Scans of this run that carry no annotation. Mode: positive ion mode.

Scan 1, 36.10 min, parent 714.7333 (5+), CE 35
m/z	Relative intensity
1984.246	51
1981.495	81
1978.979	36
1975.097	9
1951.746	16
1947.171	9
1935.752	11
1929.674	17
1903.949	26
867.271	50
862.729	15
857.084	13
830.681	53
809.998	29
704.434	100
700.948	31
699.430	16
698.650	17
695.738	13
693.894	42
691.821	55
690.311	42
688.452	17
668.471	9
664.952	11
542.060	13
495.823	10
489.803	14

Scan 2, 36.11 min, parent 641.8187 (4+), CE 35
m/z	Relative intensity
1993.727	17
1992.078	8
1975.704	7
1924.620	4
813.097	11
790.208	7
780.627	6
779.974	6
684.086	9
626.088	7
617.729	100
613.360	34
608.627	4
494.692	5

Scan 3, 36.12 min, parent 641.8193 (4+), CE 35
m/z	Relative intensity
1995.737	7
1994.781	5
1987.816	6
1985.684	12
1984.892	6
1974.343	7
1969.025	7
1932.653	31
1925.757	6
1924.101	9
813.036	13
790.068	8
780.501	5
685.026	4
684.036	14
633.439	5
626.202	9
617.764	100
613.414	35
608.786	5

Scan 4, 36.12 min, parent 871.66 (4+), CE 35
m/z	Relative intensity
1995.649	17
1994.034	100
1989.569	6
1978.306	19
1964.342	6
1927.515	8
1913.199	5
1907.852	8
1872.240	5
1113.853	6
1113.172	13
1107.338	10
1086.306	8
1080.828	10
1079.763	18
1078.978	8
1074.402	11
1047.072	8
1005.918	5
950.926	6
946.776	5
899.491	7
858.711	15
847.190	29
842.904	34
838.623	17
834.132	5
830.680	6

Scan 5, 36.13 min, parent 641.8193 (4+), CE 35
m/z	Relative intensity
1996.806	21
1996.121	6
1994.649	6
1993.496	31
1989.104	21
1966.406	5
1965.279	12
1936.270	9
1935.477	19
854.690	5
813.258	24
790.012	5
780.449	5
759.928	6
748.033	8
741.309	8
733.545	6
725.928	5
684.653	11
683.900	8
632.940	5
626.162	5
617.642	100
613.328	41
608.767	6
600.462	7
529.473	5
499.076	6

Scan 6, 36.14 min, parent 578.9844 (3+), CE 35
m/z	Relative intensity
984.667	5
983.665	5
802.829	5
754.660	16
753.693	100
745.227	8
744.510	6
729.270	8
697.150	26
564.355	8
535.540	4
517.598	12

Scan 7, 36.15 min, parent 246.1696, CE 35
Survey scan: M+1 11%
m/z	Relative intensity
186.988	100
84.824	26

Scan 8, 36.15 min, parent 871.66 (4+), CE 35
m/z	Relative intensity
1995.327	10
1982.168	7
1979.432	14
1977.788	36
1966.338	27
1964.166	9
1962.069	10
1931.741	10
1207.867	8
1119.240	14
1113.283	31
1107.334	27
1101.562	7
1086.757	10
1080.170	9
1079.508	25
1075.392	8
1046.794	8
1036.958	11
1006.928	7
931.917	16
899.508	8
858.813	17
847.312	100
842.960	49
838.268	34
830.658	8
691.502	7

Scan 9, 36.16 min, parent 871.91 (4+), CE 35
m/z	Relative intensity
1998.155	16
1984.034	7
1981.298	15
1119.135	8
1113.309	32
1107.322	43
1101.371	9
1081.044	11
1080.118	27
1079.352	23
1074.491	8
1070.959	11
1046.766	8
1005.925	8
950.833	13
932.109	7
931.488	7
899.100	8
858.745	26
847.445	100
842.935	64
839.541	7
838.608	23
835.402	8
831.437	7
830.638	8
792.666	13
691.471	8

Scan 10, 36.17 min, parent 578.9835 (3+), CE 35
m/z	Relative intensity
984.613	14
983.681	21
802.695	14
794.007	4
754.129	80
753.488	100
745.730	6
744.765	12
729.258	6
702.547	7
697.181	39
688.103	4
615.197	6
567.316	6
564.396	19
535.286	5
529.868	8
517.617	8
508.443	6
492.290	9
453.155	5
230.049	4

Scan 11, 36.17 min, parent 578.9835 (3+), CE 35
m/z	Relative intensity
985.722	7
984.673	13
983.710	8
802.764	10
755.095	5
754.166	100
753.516	91
745.757	8
744.669	11
730.350	5
729.239	8
702.488	5
698.043	8
697.181	31
688.818	4
567.433	7
564.505	6
563.886	5
558.401	5
545.716	6
535.753	5
530.002	7
526.432	7
517.609	15

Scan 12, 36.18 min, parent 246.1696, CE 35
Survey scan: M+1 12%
m/z	Relative intensity
187.075	100
84.830	29

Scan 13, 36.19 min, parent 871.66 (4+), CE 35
m/z	Relative intensity
1980.806	12
1977.003	22
1965.712	11
1119.294	7
1113.305	58
1107.412	36
1101.191	10
1092.930	8
1086.638	11
1080.731	14
1079.511	43
1073.903	12
1069.885	7
1046.926	13
1037.026	13
950.896	16
931.818	25
899.083	9
858.563	27
847.298	100
842.908	83
838.587	37
835.291	17
833.984	8
830.862	12
728.635	7
691.512	11
679.555	9

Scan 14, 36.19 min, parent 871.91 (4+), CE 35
m/z	Relative intensity
1996.495	9
1919.144	6
1207.712	6
1119.589	8
1118.900	6
1113.950	6
1113.289	27
1107.480	26
1101.602	6
1080.676	15
1079.525	27
1074.820	6
1046.607	7
1006.739	5
1005.959	6
950.761	10
932.163	6
899.615	7
898.605	6
858.574	21
847.328	100
843.006	62
838.591	30
835.434	6
834.155	10
830.542	11
792.643	8
679.606	6

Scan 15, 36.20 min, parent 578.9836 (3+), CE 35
m/z	Relative intensity
984.565	9
983.564	26
802.867	6
754.600	6
753.690	100
744.672	8
729.617	5
728.956	6
697.131	25
567.583	5
564.268	9
517.593	10
492.526	9

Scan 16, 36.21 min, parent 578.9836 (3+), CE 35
m/z	Relative intensity
984.568	15
983.524	9
802.751	8
754.683	18
753.752	100
744.858	7
729.765	6
698.155	4
697.203	24
564.104	5
545.607	5
535.546	5
526.224	4
517.554	12
492.758	4

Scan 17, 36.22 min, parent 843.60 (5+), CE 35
m/z	Relative intensity
1007.880	7
983.083	100
958.640	8
786.579	5

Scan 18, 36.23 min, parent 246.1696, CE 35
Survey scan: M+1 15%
m/z	Relative intensity
187.086	100
84.906	27

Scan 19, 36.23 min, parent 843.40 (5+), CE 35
m/z	Relative intensity
1939.948	5
1007.651	8
983.018	100
958.508	8
786.610	6

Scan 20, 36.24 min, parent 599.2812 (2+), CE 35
m/z	Relative intensity
1110.597	18
1100.540	15
1000.487	24
999.527	49
982.511	27
981.484	13
872.507	22
871.450	72
826.512	11
759.427	20
758.357	63
698.330	15
629.335	33
611.333	12
590.974	38
590.308	35
581.530	15
576.978	11
569.399	17
551.066	15
542.762	28
533.952	100
519.974	23
500.239	19
491.452	17
440.283	16
327.271	19
309.154	11

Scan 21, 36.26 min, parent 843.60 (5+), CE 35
m/z	Relative intensity
1007.867	7
983.966	5
983.056	100
958.494	6

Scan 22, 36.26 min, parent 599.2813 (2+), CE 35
m/z	Relative intensity
1110.499	21
1100.556	24
1000.516	19
999.522	50
982.596	38
872.452	29
871.505	77
826.530	15
759.381	18
758.387	78
629.373	38
611.394	21
590.587	100
582.306	13
581.547	14
569.230	31
551.062	22
542.985	54
534.428	25
533.812	80
525.149	16
519.917	25
500.263	29
491.568	48
482.465	15
440.256	16
327.214	34
309.278	23

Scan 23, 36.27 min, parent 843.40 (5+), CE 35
m/z	Relative intensity
1987.145	11
1983.760	11
1972.730	8
1967.006	18
1007.824	7
983.819	5
982.976	100
958.591	16
786.547	6

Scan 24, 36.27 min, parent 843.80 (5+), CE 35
m/z	Relative intensity
1992.788	4
1007.856	6
983.194	100
958.697	9
786.745	4

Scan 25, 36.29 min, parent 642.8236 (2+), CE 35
m/z	Relative intensity
984.641	5
983.563	100
884.513	5
854.353	4
749.039	4
748.183	10
617.777	6
613.598	4
302.242	22

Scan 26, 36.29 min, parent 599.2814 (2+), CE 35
m/z	Relative intensity
1110.627	14
1100.614	12
1000.546	11
999.504	43
982.417	24
981.540	18
872.550	21
871.516	73
759.385	19
758.340	71
740.477	13
698.333	14
629.366	39
611.306	15
591.001	36
590.382	56
581.625	21
569.345	18
551.080	17
542.961	45
533.993	100
519.848	16
500.348	27
491.477	40
482.383	18
440.274	17
327.128	21
309.184	14

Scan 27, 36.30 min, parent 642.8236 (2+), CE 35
m/z	Relative intensity
984.555	42
983.561	100
302.192	29

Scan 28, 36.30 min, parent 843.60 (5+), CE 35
m/z	Relative intensity
1991.607	6
1946.566	6
1886.783	5
1007.743	5
983.867	6
983.111	100
958.661	10
786.549	5

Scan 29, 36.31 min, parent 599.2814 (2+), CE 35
m/z	Relative intensity
1110.544	15
1100.497	15
1000.626	16
999.512	37
982.507	30
981.494	13
872.510	27
871.444	69
759.404	25
758.408	64
698.429	11
629.327	51
611.365	16
591.527	25
590.603	100
582.032	13
569.397	21
551.095	17
543.035	42
534.009	85
525.073	16
519.957	25
500.348	34
491.558	37
440.291	20
372.229	13
327.112	25
309.262	13

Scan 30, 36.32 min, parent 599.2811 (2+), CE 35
m/z	Relative intensity
1110.797	16
1100.491	20
1000.527	17
999.538	37
982.528	28
981.640	14
872.485	35
871.426	77
759.431	19
758.323	73
740.404	14
698.271	17
630.495	15
629.342	39
591.612	21
590.584	100
581.997	13
569.298	33
551.076	21
542.777	35
534.898	14
534.060	97
520.127	18
500.178	33
491.485	30
440.251	17
327.208	23
309.202	18

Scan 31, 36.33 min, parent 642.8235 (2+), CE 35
m/z	Relative intensity
984.599	40
983.581	100
884.586	5
302.145	27

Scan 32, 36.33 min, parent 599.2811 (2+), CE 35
m/z	Relative intensity
1111.656	10
1110.473	12
1100.562	11
1000.463	21
999.469	37
983.453	10
982.548	18
981.651	10
872.473	21
871.466	45
759.420	20
758.413	46
713.050	14
698.418	12
630.336	11
629.356	32
591.557	23
590.672	100
569.151	26
551.235	15
543.022	31
534.947	16
534.016	75
520.136	23
500.370	23
491.611	20
440.283	16
327.172	18

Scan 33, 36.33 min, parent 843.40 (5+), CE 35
m/z	Relative intensity
1994.031	5
1982.063	5
1980.909	5
1978.573	7
1968.916	5
1968.022	5
1958.559	6
1950.640	4
983.822	5
983.010	100
958.455	10
786.514	5

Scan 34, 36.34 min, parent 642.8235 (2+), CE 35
m/z	Relative intensity
985.585	20
984.582	80
983.600	100
303.197	6
302.155	35

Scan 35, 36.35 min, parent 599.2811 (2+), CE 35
m/z	Relative intensity
1110.548	17
1101.704	12
1100.656	11
1000.507	19
999.537	55
982.545	26
872.499	32
871.481	65
759.475	25
758.348	51
712.887	19
698.442	16
629.280	38
591.466	18
590.540	100
581.804	17
569.453	24
551.070	20
547.047	14
542.958	40
534.924	12
534.028	89
519.897	20
500.286	29
491.951	13
491.342	17
440.253	18
327.205	24

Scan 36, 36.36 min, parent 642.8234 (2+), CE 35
m/z	Relative intensity
984.534	42
983.575	100
884.557	4
302.164	26

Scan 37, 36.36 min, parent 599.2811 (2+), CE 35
m/z	Relative intensity
1110.511	10
1100.536	10
1000.541	20
999.494	28
982.525	16
872.459	22
871.454	49
759.438	17
758.414	45
713.439	18
712.797	11
698.443	11
629.374	33
591.542	20
590.600	100
581.653	12
575.957	14
569.388	14
551.418	12
543.072	28
534.913	11
534.025	69
520.034	14
500.275	24
491.541	19
440.211	21
327.124	15
309.179	11

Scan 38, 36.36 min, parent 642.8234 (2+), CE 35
m/z	Relative intensity
985.577	15
984.615	67
983.556	100
884.548	5
303.193	6
302.176	33

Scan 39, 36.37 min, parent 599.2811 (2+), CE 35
m/z	Relative intensity
1000.533	32
983.476	14
873.512	17
872.460	41
871.435	19
759.420	29
758.402	15
713.696	31
712.998	42
689.549	33
630.382	15
629.369	18
613.585	12
592.029	25
591.055	100
584.379	14
575.888	22
569.249	15
551.531	16
543.956	15
543.227	27
534.988	36
534.219	52
520.439	18
500.599	16
491.744	15
327.082	15
309.208	13

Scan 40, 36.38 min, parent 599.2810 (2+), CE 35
m/z	Relative intensity
1111.506	14
1110.450	15
1000.505	25
999.456	31
983.511	13
982.521	20
872.428	28
871.457	50
759.350	26
758.404	50
713.124	45
689.469	27
630.420	16
629.360	35
591.604	41
590.657	100
582.180	13
575.971	19
569.189	28
543.489	20
542.862	29
534.975	18
534.063	81
520.137	15
500.502	31
491.656	25
440.361	15
327.124	23

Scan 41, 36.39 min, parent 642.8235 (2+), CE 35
m/z	Relative intensity
985.564	18
984.585	70
983.565	100
884.564	4
303.182	4
302.139	36

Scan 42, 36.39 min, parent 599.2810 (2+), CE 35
m/z	Relative intensity
1101.510	11
1001.501	14
1000.593	29
983.482	15
982.548	13
873.480	15
872.457	37
871.560	15
759.392	25
758.460	21
713.744	26
713.024	68
689.479	39
651.736	13
630.435	16
629.438	12
592.152	30
591.127	100
575.974	24
570.373	13
551.278	15
543.457	29
535.037	20
534.297	49
520.493	15
501.131	16
491.954	26
327.162	12

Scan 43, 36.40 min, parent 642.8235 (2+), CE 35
m/z	Relative intensity
986.591	17
985.571	100
984.642	88
983.743	36
304.280	5
303.148	16
302.171	29

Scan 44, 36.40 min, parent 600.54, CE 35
m/z	Relative intensity
591.767	100
590.856	58
587.567	12
584.671	21
582.700	11
581.827	9
580.247	19
576.982	14
575.881	20
571.455	10
570.347	8
569.387	22
551.477	18
544.222	11
543.247	30
534.976	15
534.252	79
525.361	7
520.356	15
500.467	15
491.770	24
483.344	9
441.199	10
440.223	13
372.370	8
328.291	7
327.158	12
309.165	9

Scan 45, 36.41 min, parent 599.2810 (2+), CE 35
m/z	Relative intensity
1001.504	14
1000.540	27
983.529	16
872.462	41
871.441	18
759.384	36
758.398	15
713.702	36
713.001	89
690.060	22
689.301	38
651.812	14
630.457	17
629.311	16
592.030	40
591.126	100
584.323	15
582.032	13
580.065	20
576.278	15
572.033	14
551.569	15
543.556	29
535.094	30
534.289	60
520.381	16
500.637	14
491.847	18

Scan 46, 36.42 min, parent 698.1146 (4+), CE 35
m/z	Relative intensity
1971.077	5
850.538	19
817.876	6
775.430	5
676.116	8
673.989	100
669.592	22
665.453	5
661.434	5
636.807	6
627.114	7

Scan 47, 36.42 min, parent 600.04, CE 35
m/z	Relative intensity
591.679	33
590.649	100
584.341	15
582.557	7
581.637	15
580.060	16
575.924	22
570.418	8
569.371	29
568.608	8
556.007	10
552.143	7
551.128	14
546.714	6
542.952	38
534.952	7
534.048	96
520.005	20
501.186	12
500.256	20
492.466	9
491.501	28
482.371	8
441.372	6
440.224	23
372.350	6
327.171	20
309.254	14

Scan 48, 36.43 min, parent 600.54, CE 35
m/z	Relative intensity
591.762	100
590.866	70
587.312	7
584.437	27
582.869	10
582.071	12
580.166	17
577.080	19
576.036	29
571.673	16
570.437	12
569.338	21
556.435	10
552.271	9
551.136	14
543.394	30
534.428	87
525.107	7
520.489	21
501.392	11
500.412	17
492.364	8
440.189	7
372.295	8
328.186	7
327.273	14
309.250	7
262.033	9

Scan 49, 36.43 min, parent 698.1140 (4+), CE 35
m/z	Relative intensity
1996.066	6
1989.280	13
1977.982	4
1976.643	8
1965.382	6
1963.023	8
1944.254	4
852.397	7
850.525	16
817.837	7
720.706	6
687.459	4
676.276	7
674.060	100
670.215	7
669.414	14
665.125	5
632.333	4

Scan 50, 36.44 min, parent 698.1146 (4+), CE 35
m/z	Relative intensity
1995.793	4
1992.351	5
1974.027	13
1941.179	23
1913.541	20
852.093	6
850.609	19
817.968	7
808.210	6
720.793	6
677.757	5
676.880	4
675.991	8
674.045	100
670.046	15
669.366	14
661.285	8

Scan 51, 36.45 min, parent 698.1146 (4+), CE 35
m/z	Relative intensity
1976.190	12
1973.394	9
1944.458	5
850.553	16
844.942	4
817.829	12
720.818	4
677.055	4
675.989	11
674.071	100
669.625	22

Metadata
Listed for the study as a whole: food metagenome, blank sample
MS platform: LTQ-FT (Thermo Fisher Scientific)
Run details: food: Liquid milk; organism: food metagenome
Title: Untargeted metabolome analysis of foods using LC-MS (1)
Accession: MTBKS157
